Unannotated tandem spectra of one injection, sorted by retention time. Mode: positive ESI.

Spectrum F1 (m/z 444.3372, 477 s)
mz,intensity
101.096,32
115.112,26
117.093,75
173.152,74
175.133,100
204.185,30
231.157,35
247.188,40
302.184,36
341.019,40

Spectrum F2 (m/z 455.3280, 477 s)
mz,intensity
82.035,37
115.111,100
117.095,44
123.119,42
214.154,61
231.194,62
311.235,35
453.332,46
453.522,52
455.332,73

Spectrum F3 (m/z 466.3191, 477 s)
mz,intensity
168.027,16
183.212,24
240.235,15
281.053,17
288.082,25
318.308,18
329.139,16
339.322,15
463.821,16
466.316,100

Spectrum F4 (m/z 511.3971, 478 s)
mz,intensity
117.089,17
127.144,16
177.134,16
193.122,23
205.140,19
251.159,24
261.223,100
319.266,79
495.386,19
511.392,42

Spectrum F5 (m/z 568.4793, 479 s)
mz,intensity
133.082,20
155.174,13
295.322,14
296.333,17
298.168,13
401.734,14
551.451,46
552.457,16
566.621,96
568.477,100

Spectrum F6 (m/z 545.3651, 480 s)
mz,intensity
89.058,49
109.078,47
133.086,84
145.088,41
185.191,47
221.143,44
517.364,42
524.363,55
543.421,64
545.362,100

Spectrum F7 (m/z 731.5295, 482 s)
mz,intensity
212.097,55
213.160,40
228.170,42
277.213,45
317.269,40
330.225,43
525.366,59
545.286,49
728.513,100
729.488,49

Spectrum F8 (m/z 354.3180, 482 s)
mz,intensity
77.003,5
101.041,6
113.077,8
147.086,4
313.291,12
314.294,8
331.302,62
332.306,18
349.304,3
354.318,100

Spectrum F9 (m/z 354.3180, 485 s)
mz,intensity
99.062,19
111.060,10
131.087,11
177.134,7
217.212,8
313.291,29
313.362,8
331.303,70
332.312,16
354.323,100

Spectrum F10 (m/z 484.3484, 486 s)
mz,intensity
81.031,38
115.111,100
117.091,53
173.153,91
175.134,32
231.194,82
232.198,31
233.171,33
429.283,30
482.525,38

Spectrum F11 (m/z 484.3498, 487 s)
mz,intensity
81.031,48
115.112,97
117.092,45
173.153,100
175.133,30
185.135,31
214.155,31
231.194,55
371.242,29
429.284,30

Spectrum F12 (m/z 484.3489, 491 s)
mz,intensity
81.030,66
115.114,49
161.119,31
173.154,100
185.140,32
203.173,42
235.216,38
425.369,42
443.386,37
444.398,34

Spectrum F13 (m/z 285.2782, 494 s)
mz,intensity
153.020,21
201.180,16
207.080,16
220.032,18
228.128,18
229.220,19
247.246,15
261.899,19
265.245,24
285.275,100

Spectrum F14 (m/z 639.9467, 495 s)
mz,intensity
177.109,39
221.140,43
283.259,91
311.296,90
576.390,40
598.401,46
598.903,61
599.408,40
609.422,38
639.945,100

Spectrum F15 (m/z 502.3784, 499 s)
mz,intensity
101.097,7
115.074,6
115.111,47
117.091,100
173.153,37
174.155,6
175.133,73
233.174,35
291.218,15
349.267,6

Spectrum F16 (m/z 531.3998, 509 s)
mz,intensity
101.097,11
115.077,11
115.111,65
117.091,100
118.095,7
173.155,40
175.133,68
233.176,32
291.217,17
407.304,5

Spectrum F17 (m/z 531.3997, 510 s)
mz,intensity
101.096,11
115.076,13
115.112,57
117.090,100
173.153,56
175.132,64
231.194,8
233.176,28
291.214,19
349.264,8

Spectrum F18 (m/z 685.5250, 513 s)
mz,intensity
127.148,15
135.080,10
177.128,12
251.164,10
261.223,100
262.225,22
319.263,44
320.267,10
377.309,10
685.526,34

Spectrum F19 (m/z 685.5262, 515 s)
mz,intensity
127.148,12
135.078,12
163.111,13
177.123,11
235.169,11
261.221,100
262.227,17
319.261,75
320.267,13
685.529,24

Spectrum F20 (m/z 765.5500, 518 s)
mz,intensity
117.090,3
151.086,2
173.152,2
175.136,3
292.223,2
761.575,4
762.568,4
763.492,2
763.526,2
765.545,100

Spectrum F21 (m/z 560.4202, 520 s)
mz,intensity
101.096,9
115.112,42
117.091,100
118.094,10
173.155,47
174.156,13
175.133,67
231.195,8
233.173,39
557.441,9

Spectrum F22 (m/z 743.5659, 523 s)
mz,intensity
175.127,7
177.131,7
261.221,100
262.225,9
309.207,9
319.264,56
320.262,8
359.301,6
493.382,6
743.570,21

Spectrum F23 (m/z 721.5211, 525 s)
mz,intensity
230.112,3
303.185,4
510.277,3
582.907,5
717.515,3
717.557,3
718.531,5
718.570,4
719.651,3
721.524,100

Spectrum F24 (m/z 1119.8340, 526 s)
mz,intensity
118.096,23
159.137,30
173.155,100
231.192,68
291.216,45
307.259,23
347.275,29
407.307,26
637.493,24
655.505,25

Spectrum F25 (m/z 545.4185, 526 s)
mz,intensity
165.089,9
227.201,19
229.130,9
249.144,7
296.328,10
298.344,26
300.361,9
361.216,8
542.587,10
545.417,100

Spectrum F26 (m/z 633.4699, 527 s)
mz,intensity
97.100,4
133.098,4
191.126,3
205.079,4
228.117,4
246.976,3
507.343,5
547.356,4
631.676,4
633.467,100

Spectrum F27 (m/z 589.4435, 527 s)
mz,intensity
97.095,9
115.111,8
117.089,5
118.093,6
155.147,6
247.888,6
302.200,5
307.308,6
587.546,16
589.442,100

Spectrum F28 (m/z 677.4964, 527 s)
mz,intensity
228.022,7
228.115,8
245.134,7
281.860,6
421.304,7
619.375,6
636.402,6
674.519,9
675.526,11
677.492,100

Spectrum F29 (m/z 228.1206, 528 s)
mz,intensity
90.975,5
99.085,8
156.987,5
168.916,4
188.085,6
200.972,5
211.125,7
211.180,5
226.059,4
228.121,100

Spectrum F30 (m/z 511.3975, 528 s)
mz,intensity
172.140,3
188.907,3
228.122,18
260.927,4
471.368,4
471.807,4
479.741,3
508.593,4
509.578,3
511.396,100

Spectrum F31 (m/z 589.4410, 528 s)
mz,intensity
99.078,15
115.110,27
117.091,97
173.157,22
175.135,65
233.175,16
291.213,17
407.294,14
587.546,16
589.442,100

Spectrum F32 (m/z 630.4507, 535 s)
mz,intensity
115.113,100
116.118,14
231.197,27
243.172,15
272.207,18
289.241,16
316.299,12
403.276,12
509.323,12
628.426,13

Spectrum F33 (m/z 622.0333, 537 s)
mz,intensity
103.074,13
115.104,18
117.090,26
173.158,14
175.138,21
233.175,24
307.270,12
455.986,14
620.419,11
622.028,100

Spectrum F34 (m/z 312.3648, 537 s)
mz,intensity
99.116,11
102.091,8
143.008,2
254.099,5
255.134,5
269.336,6
270.146,4
271.151,5
312.361,100

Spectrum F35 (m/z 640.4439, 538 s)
mz,intensity
115.109,5
173.154,9
175.142,5
283.263,11
311.288,7
612.424,6
637.538,5
638.480,10
638.609,9
640.444,100

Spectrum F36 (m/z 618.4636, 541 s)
mz,intensity
115.112,60
116.115,14
117.091,100
159.135,9
173.115,10
173.154,100
175.131,74
233.174,45
291.212,18
349.256,14

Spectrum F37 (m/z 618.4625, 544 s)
mz,intensity
115.075,11
115.111,74
117.091,100
118.093,8
173.153,70
175.132,77
231.198,10
233.175,38
291.217,13
349.257,14

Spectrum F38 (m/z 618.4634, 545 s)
mz,intensity
101.096,15
115.075,12
115.112,56
117.091,100
173.153,83
175.132,77
176.135,11
231.198,10
233.176,38
291.215,19

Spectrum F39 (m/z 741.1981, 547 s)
mz,intensity
239.093,61
281.051,36
283.055,25
299.061,100
341.017,21
355.066,27
429.083,26
503.111,92
504.108,51
741.195,22

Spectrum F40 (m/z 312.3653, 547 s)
mz,intensity
83.086,11
268.259,6
275.270,4
293.128,8
310.188,6
310.308,12
310.339,7
312.362,100

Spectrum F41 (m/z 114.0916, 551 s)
mz,intensity
113.029,7
113.069,11
114.030,12
114.091,100

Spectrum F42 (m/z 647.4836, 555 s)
mz,intensity
99.080,14
115.075,9
115.111,73
117.090,96
173.153,100
175.133,66
231.195,20
233.175,74
291.217,26
407.299,10

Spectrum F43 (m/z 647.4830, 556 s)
mz,intensity
101.096,10
115.111,77
117.091,96
173.154,100
175.133,58
231.199,16
233.175,47
291.216,17
349.260,16
407.302,13

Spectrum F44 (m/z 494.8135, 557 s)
mz,intensity
133.084,69
256.816,65
291.806,52
318.786,51
319.801,100
328.735,52
336.803,62
349.960,98
468.816,66
490.856,52

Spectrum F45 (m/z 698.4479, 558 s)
mz,intensity
101.060,7
214.156,6
331.731,7
668.172,7
669.460,100
669.967,92
670.475,17
670.961,11
695.429,6
698.441,18

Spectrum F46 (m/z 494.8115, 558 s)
mz,intensity
228.117,88
236.874,51
288.075,76
290.790,61
324.857,58
359.827,47
408.789,67
453.782,71
457.401,100
489.812,56

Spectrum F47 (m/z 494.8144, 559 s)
mz,intensity
228.119,33
274.805,33
290.796,37
316.794,38
381.821,27
382.809,36
408.779,33
449.802,29
472.803,29
489.810,100

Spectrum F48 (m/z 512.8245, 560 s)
mz,intensity
228.121,100
245.792,33
286.075,41
306.809,43
307.940,33
318.792,50
408.787,35
426.805,33
469.984,33
510.567,41

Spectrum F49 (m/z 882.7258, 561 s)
mz,intensity
145.121,100
217.178,15
289.235,37
290.237,26
506.406,20
670.504,15
865.697,28
866.701,32
880.924,15
882.727,57

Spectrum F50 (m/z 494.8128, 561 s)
mz,intensity
141.021,39
228.125,100
274.797,32
275.993,35
319.797,35
381.814,38
465.781,38
471.799,52
489.811,59
490.807,43

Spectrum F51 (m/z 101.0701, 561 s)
mz,intensity
98.245,5
101.071,100

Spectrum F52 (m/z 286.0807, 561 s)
mz,intensity
165.922,12
211.885,12
216.890,13
228.120,100
233.910,22
240.143,11
243.882,51
261.898,13
284.333,18
286.079,14

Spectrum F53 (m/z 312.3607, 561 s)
mz,intensity
82.944,8
101.071,8
195.141,6
228.118,15
271.973,5
281.877,5
310.315,8
312.363,100

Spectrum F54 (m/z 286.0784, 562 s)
mz,intensity
128.966,18
187.085,14
217.897,16
228.121,100
233.895,22
239.087,14
261.897,15
284.157,20
284.327,21
286.075,17

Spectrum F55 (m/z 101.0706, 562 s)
mz,intensity
100.052,12
100.075,27
101.001,14
101.071,100
101.096,3

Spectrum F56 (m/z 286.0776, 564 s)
mz,intensity
80.946,11
202.869,12
228.121,100
229.003,9
243.880,11
261.891,22
263.893,16
269.226,9
284.331,20
286.075,14

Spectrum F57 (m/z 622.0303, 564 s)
mz,intensity
228.125,37
349.254,21
415.256,20
457.971,20
476.016,20
507.406,30
522.574,19
540.006,42
619.426,19
622.028,100

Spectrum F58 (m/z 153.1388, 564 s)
mz,intensity
111.060,9
133.933,14
135.925,9
153.137,100

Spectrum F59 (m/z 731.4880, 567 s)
mz,intensity
686.437,40
687.436,27
698.478,37
698.989,100
699.487,33
700.490,16
716.454,16
728.003,14
728.463,40
731.496,39

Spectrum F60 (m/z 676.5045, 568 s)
mz,intensity
115.074,15
115.110,59
117.091,100
173.153,74
174.154,15
175.132,74
231.202,17
233.175,53
291.217,43
407.295,13

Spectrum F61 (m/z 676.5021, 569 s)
mz,intensity
101.096,25
115.074,36
115.111,67
117.091,81
173.153,100
175.133,94
231.196,14
233.174,66
291.217,23
349.263,9

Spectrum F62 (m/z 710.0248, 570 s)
mz,intensity
115.110,27
117.094,14
173.152,26
231.192,26
512.338,20
706.970,41
707.486,16
707.558,29
708.045,24
710.021,100

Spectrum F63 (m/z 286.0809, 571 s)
mz,intensity
228.120,100
234.908,14
243.889,17
245.890,20
253.921,16
261.890,34
262.893,16
263.892,22
279.902,13
284.338,48

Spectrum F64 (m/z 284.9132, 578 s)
mz,intensity
161.096,14
184.955,16
195.121,14
200.126,16
215.882,14
220.027,18
228.119,100
234.896,18
241.278,15
243.887,16

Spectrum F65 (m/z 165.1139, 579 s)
mz,intensity
102.977,100
118.965,58
138.090,87

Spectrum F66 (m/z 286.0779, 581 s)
mz,intensity
210.884,9
228.118,100
239.016,10
243.878,9
246.899,12
261.883,13
263.894,12
281.903,9
284.285,12
284.327,13

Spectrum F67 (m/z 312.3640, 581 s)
mz,intensity
111.078,11
119.086,14
121.974,11
133.974,16
173.000,14
228.117,14
264.881,11
310.305,6
310.345,20
312.361,100

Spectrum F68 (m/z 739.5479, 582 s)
mz,intensity
87.064,25
132.990,22
228.118,36
270.218,22
735.997,82
736.501,31
737.032,26
737.083,26
737.496,24
739.551,100

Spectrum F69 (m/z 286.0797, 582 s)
mz,intensity
80.960,6
202.868,5
215.889,14
228.121,100
229.127,19
235.905,6
243.881,5
284.292,5
284.332,31
286.078,5

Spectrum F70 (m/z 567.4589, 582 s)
mz,intensity
167.054,27
255.034,32
282.271,24
299.307,31
327.335,61
524.271,27
564.633,24
565.572,33
565.629,60
567.464,100

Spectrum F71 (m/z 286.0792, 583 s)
mz,intensity
186.889,24
220.866,28
228.116,100
230.862,42
232.864,30
233.896,26
244.887,34
246.882,24
284.302,40
284.330,28

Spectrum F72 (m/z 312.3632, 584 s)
mz,intensity
126.963,11
228.122,17
229.100,10
229.124,11
268.297,9
292.185,8
304.065,7
310.305,9
312.362,100

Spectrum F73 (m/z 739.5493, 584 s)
mz,intensity
200.119,11
214.097,10
228.119,20
231.200,17
289.237,10
467.328,9
735.502,13
736.502,22
736.995,13
739.548,100

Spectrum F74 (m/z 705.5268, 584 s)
mz,intensity
115.075,22
115.111,82
117.092,85
173.151,100
174.153,26
175.128,55
234.186,16
237.214,16
291.218,37
523.371,16

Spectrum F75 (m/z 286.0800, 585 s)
mz,intensity
170.964,10
176.880,17
228.122,100
229.124,13
230.859,17
235.896,22
243.887,13
261.907,11
268.976,13
284.330,18

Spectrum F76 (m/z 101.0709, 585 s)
mz,intensity
101.072,100
101.114,13
101.194,6

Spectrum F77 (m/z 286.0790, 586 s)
mz,intensity
80.949,16
151.109,19
199.190,14
228.118,100
233.899,57
234.899,20
243.881,31
251.905,20
256.916,18
284.293,19

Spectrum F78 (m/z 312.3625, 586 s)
mz,intensity
99.969,7
158.009,6
228.120,5
288.041,8
291.835,8
294.248,8
312.366,100

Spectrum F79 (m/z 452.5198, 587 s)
mz,intensity
226.102,5
228.125,22
259.166,4
286.081,8
287.159,6
394.163,10
409.973,14
414.000,10
450.314,7
452.520,100

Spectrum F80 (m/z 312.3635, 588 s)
mz,intensity
123.050,11
161.972,8
196.859,7
228.120,17
268.299,9
284.833,6
310.307,6
310.353,8
310.672,2
312.364,100

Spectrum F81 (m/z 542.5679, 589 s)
mz,intensity
190.899,27
228.122,24
296.328,15
463.180,15
487.758,14
503.001,14
539.627,71
540.594,14
540.639,17
542.562,100

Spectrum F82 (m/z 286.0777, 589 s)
mz,intensity
80.947,19
191.035,22
220.877,18
228.120,100
229.130,19
233.900,15
235.899,19
261.901,25
282.902,19
284.119,18

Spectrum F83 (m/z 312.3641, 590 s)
mz,intensity
82.947,3
123.054,5
142.908,7
228.119,5
271.981,11
291.070,5
310.308,5
310.353,7
312.362,100

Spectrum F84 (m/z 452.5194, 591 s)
mz,intensity
95.085,9
228.116,30
228.268,7
240.884,9
266.106,4
270.314,7
323.092,5
349.027,9
405.010,5
452.519,100

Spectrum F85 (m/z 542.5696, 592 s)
mz,intensity
206.895,5
228.119,11
300.351,6
325.096,7
366.053,5
425.036,7
482.254,5
539.638,5
540.620,16
542.564,100

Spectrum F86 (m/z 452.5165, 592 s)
mz,intensity
107.968,5
125.084,6
228.123,11
228.265,7
239.877,5
270.318,6
407.135,5
418.231,5
450.274,5
452.516,100

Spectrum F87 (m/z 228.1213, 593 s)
mz,intensity
91.980,28
137.963,50
146.954,50
155.975,60
182.960,70
186.981,59
187.095,68
188.097,15
211.128,100
224.883,44

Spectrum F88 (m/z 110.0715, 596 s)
mz,intensity
109.076,61
110.070,100

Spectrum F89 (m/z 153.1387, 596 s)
mz,intensity
135.055,3
153.138,100

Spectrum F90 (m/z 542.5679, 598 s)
mz,intensity
90.972,8
173.020,8
204.106,9
228.875,8
298.347,12
394.950,7
407.845,8
442.169,12
476.769,11
542.570,100

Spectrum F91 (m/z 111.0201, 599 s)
mz,intensity
78.998,6
87.004,14
88.004,16
89.003,5
97.010,9
98.007,6
99.014,18
100.013,20
109.018,12
111.020,100

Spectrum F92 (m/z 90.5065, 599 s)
mz,intensity
79.003,17
79.998,25
82.994,10
83.997,26
84.994,14
87.003,52
88.004,100
89.003,18

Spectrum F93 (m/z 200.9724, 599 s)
mz,intensity
92.965,28
115.980,29
116.974,37
158.960,55
159.967,73
177.980,60
178.962,77
179.980,31
182.958,38
200.972,100

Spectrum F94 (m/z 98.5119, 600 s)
mz,intensity
77.998,8
78.009,6
83.995,7
87.004,100
88.003,54
90.006,7
93.003,6
94.011,6
96.009,41
97.009,52

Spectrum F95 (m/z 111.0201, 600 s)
mz,intensity
77.998,8
87.003,41
88.004,12
90.006,6
97.008,19
98.005,5
99.013,35
100.013,16
109.017,10
111.020,100

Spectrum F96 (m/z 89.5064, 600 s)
mz,intensity
77.998,34
79.017,5
82.000,6
82.997,9
83.998,4
87.004,100
88.005,13

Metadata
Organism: Homo sapiens
Mass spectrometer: maXis
Study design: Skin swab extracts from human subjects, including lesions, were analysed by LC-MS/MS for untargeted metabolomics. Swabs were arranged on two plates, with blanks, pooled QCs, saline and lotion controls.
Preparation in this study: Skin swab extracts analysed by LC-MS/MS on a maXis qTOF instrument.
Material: skin swab extract
Data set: skin swabs
MassIVE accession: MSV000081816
